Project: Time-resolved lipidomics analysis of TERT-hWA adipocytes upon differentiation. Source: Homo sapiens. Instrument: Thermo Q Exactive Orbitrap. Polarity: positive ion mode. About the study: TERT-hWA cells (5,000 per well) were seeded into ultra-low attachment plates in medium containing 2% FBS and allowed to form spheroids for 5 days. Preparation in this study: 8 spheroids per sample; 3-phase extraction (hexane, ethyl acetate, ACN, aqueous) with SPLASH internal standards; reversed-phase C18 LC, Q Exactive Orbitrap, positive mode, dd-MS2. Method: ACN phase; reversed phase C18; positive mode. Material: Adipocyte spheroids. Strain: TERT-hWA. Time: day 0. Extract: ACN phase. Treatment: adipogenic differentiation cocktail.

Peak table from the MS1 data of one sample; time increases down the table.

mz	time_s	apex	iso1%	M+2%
260.1941	1918	9.2e4	-	-
319.2845	1918	6.8e4	-	-
456.2304	1918	6.5e4	-	-
283.1754	1918	6.1e4	-	-
313.1624	1920	1.6e5	-	-
385.1841	1920	1.2e5	-	-
276.8788	1920	9.3e4	-	-
337.1625	1920	6.8e4	-	-
588.5530	1920	6.3e4	-	-
468.8728	1920	6.3e4	-	-
672.5263	1920	6.3e4	-	-
290.2774	1920	5.1e4	-	-
534.8634	1923	1.4e5	-	-
278.1318	1923	9.1e4	-	-
323.1824	1923	5.6e4	-	-
538.8005	1923	5.5e4	-	-
299.1850	1923	5.2e4	-	-
567.3219	1926	1.5e5	-	-
283.1524	1926	1.4e5	-	-
429.2617	1926	1.3e5	-	-
301.1634	1926	6.8e4	-	-
284.3313	1926	6.2e4	-	-
305.1722	1926	6.0e4	-	-
833.2429	1926	5.9e4	-	-
334.2952	1926	5.9e4	-	-
380.2285	1926	5.7e4	-	-
257.1750	1926	5.6e4	-	-
560.4239	1926	5.5e4	-	-
269.0746	1926	5.3e4	-	-
284.9936	1928	1.5e5	-	-
626.2125	1928	6.6e4	-	-
777.8132	1928	6.5e4	-	-
300.1810	1928	6.1e4	-	-
267.2687	1928	5.8e4	-	-
391.3112	1928	5.0e4	-	-
286.2744	1928	5.0e4	-	-
682.8071	1931	1.2e5	-	-
602.8508	1931	1.0e5	-	-
255.1212	1931	8.9e4	-	-
311.2207	1931	7.5e4	-	-
277.1782	1931	6.6e4	-	-
291.1569	1931	5.8e4	-	-
279.1942	1931	5.5e4	-	-
363.3109	1931	5.4e4	-	-
251.1264	1933	1.3e5	-	-
538.1463	1933	6.5e4	-	-
628.1939	1933	5.7e4	-	-
268.1992	1933	5.2e4	-	-
286.9076	1936	1.2e5	-	-
774.2739	1936	6.7e4	-	-
326.2544	1936	6.4e4	-	-
359.8593	1936	5.6e4	-	-
688.5211	1936	5.0e4	-	-
344.8661	1939	1.4e5	-	-
568.3250	1939	6.0e4	-	-
257.2114	1939	5.9e4	-	-
387.1360	1939	5.5e4	-	-
353.2299	1939	5.4e4	-	-
344.2067	1939	4.6e4	-	-
381.1890	1941	1.0e5	-	-
601.4722	1941	6.1e4	-	-
311.2947	1941	5.1e4	-	-
309.1678	1944	1.0e5	-	-
349.2370	1944	6.3e4	-	-
371.8850	1944	5.8e4	-	-
505.8637	1947	1.5e5	-	-
616.8163	1947	1.0e5	-	-
317.1361	1947	9.4e4	-	-
670.8381	1947	7.5e4	-	-
820.7792	1947	5.2e4	-	-
302.1966	1949	1.2e5	-	-
353.1575	1949	8.5e4	-	-
709.8258	1949	8.0e4	-	-
425.9070	1949	7.0e4	-	-
439.8724	1949	6.6e4	-	-
305.2454	1949	6.5e4	-	-
328.2484	1949	6.3e4	-	-
262.0507	1952	1.6e5	-	-
388.2547	1952	7.5e4	-	-
845.7986	1952	5.1e4	-	-
694.8329	1955	1.6e5	-	-
719.8547	1955	1.6e5	-	-
261.1102	1955	1.4e5	-	-
1032.7721	1955	1.3e5	-	-
629.8630	1955	1.3e5	-	-
311.2562	1955	1.3e5	-	-
816.8423	1955	1.2e5	-	-
488.9563	1955	1.1e5	-	-
830.8087	1955	1.0e5	-	-
855.8284	1955	1.0e5	-	-
293.1363	1955	8.8e4	-	-
969.7997	1957	1.5e5	-	-
935.8057	1957	1.5e5	-	-
257.1364	1957	1.5e5	-	-
313.2356	1957	1.5e5	-	-
457.2778	1957	1.5e5	-	-
413.8852	1957	1.4e5	-	-
277.9105	1957	1.4e5	-	-
1003.7919	1957	1.4e5	-	-
284.3314	1957	1.4e5	-	-
762.8204	1957	1.3e5	-	-
259.1525	1957	1.3e5	-	-
748.8544	1957	1.3e5	-	-
261.1313	1957	1.3e5	-	-
399.3086	1957	1.3e5	-	-
787.8413	1957	1.2e5	-	-
1037.7858	1957	1.1e5	-	-
827.8405	1957	1.1e5	-	-
443.3349	1957	1.1e5	-	-
345.8979	1957	1.1e5	-	-
813.3384	1957	1.0e5	-	-
315.1787	1957	1.0e5	-	-
481.8731	1957	1.0e5	-	-
779.3449	1957	1.0e5	-	-
355.2814	1957	9.9e4	-	-
895.8270	1957	9.9e4	-	-
334.2229	1957	9.6e4	-	-
759.8538	1957	9.5e4	-	-
271.1898	1957	8.5e4	-	-
556.9441	1957	7.8e4	-	-
549.8608	1957	7.5e4	-	-
269.0746	1957	6.4e4	-	-
725.8590	1957	5.9e4	-	-
399.1785	1957	5.9e4	-	-
880.8202	1960	1.6e5	-	-
875.8104	1960	1.6e5	43	-
1016.7952	1960	1.6e5	-	-
922.8012	1960	1.5e5	-	-
671.8484	1960	1.4e5	-	-
948.8080	1960	1.4e5	-	-
1011.7847	1960	1.4e5	-	-
990.7899	1960	1.3e5	-	-
1045.7769	1960	1.1e5	-	-
264.9287	1960	9.9e4	-	-
358.2510	1960	9.4e4	-	-
637.8552	1960	8.9e4	-	-
270.9779	1960	8.5e4	-	-
468.8912	1960	8.3e4	-	-
808.3256	1960	7.5e4	-	-
258.1316	1960	7.2e4	-	-
739.8357	1963	1.6e5	-	-
705.8424	1963	1.4e5	-	-
943.7975	1963	1.3e5	48	-
914.8153	1963	1.3e5	99	-
977.7906	1963	1.2e5	-	-
909.8027	1963	1.2e5	-	-
982.8036	1963	1.0e5	-	-
849.8042	1963	7.6e4	-	-
815.8109	1963	7.1e4	-	-
1116.7432	1963	6.2e4	-	-
1126.7643	1963	6.2e4	-	-
781.8172	1963	5.7e4	-	-
1113.7670	1963	4.9e4	-	-
951.7848	1963	4.0e4	-	-
343.1160	1963	3.9e4	-	-
314.0980	1968	3.9e4	-	-
918.7849	1968	2.4e4	-	-
792.7833	1968	2.0e4	-	-
714.8210	1971	4.3e4	-	-
252.1601	1971	3.3e4	-	-
850.7973	1971	3.1e4	-	-
782.8091	1971	2.9e4	-	-
648.8278	1971	1.9e4	-	-
545.8973	1971	1.9e4	-	-
306.8953	1973	8.9e4	-	-
442.8706	1973	8.7e4	-	-
510.8582	1973	8.0e4	-	-
374.8829	1973	7.7e4	-	-
578.8456	1973	6.0e4	-	-
646.8329	1973	5.2e4	-	-
444.8659	1973	3.2e4	-	-
512.8534	1973	3.0e4	-	-
580.8410	1973	2.7e4	-	-
834.7662	1973	1.9e4	-	-
272.0368	1973	1.7e4	-	-
575.8487	1973	1.6e4	-	-
712.8205	1973	1.6e4	-	-
308.8908	1976	3.4e4	-	-
376.8783	1976	2.6e4	-	-
584.8028	1976	2.6e4	-	-
754.8142	1976	2.4e4	-	-
266.1016	1976	2.3e4	-	-
652.7899	1976	2.0e4	-	-
918.7399	1976	1.9e4	-	-
766.7798	1976	1.8e4	-	-
409.9218	1976	1.7e4	-	-
764.8347	1976	1.7e4	-	-
890.7875	1976	1.7e4	-	-
788.7646	1976	1.5e4	-	-
958.7756	1976	1.5e4	-	-
832.8219	1976	1.4e4	-	-
986.7271	1976	1.3e4	-	-
562.8189	1979	3.1e4	-	-
782.7652	1979	2.9e4	-	-
850.7535	1979	2.7e4	-	-
630.8064	1979	2.5e4	-	-
686.8269	1979	2.5e4	-	-
516.8153	1979	2.4e4	-	-
696.8477	1979	2.2e4	-	-
822.7999	1979	2.1e4	-	-
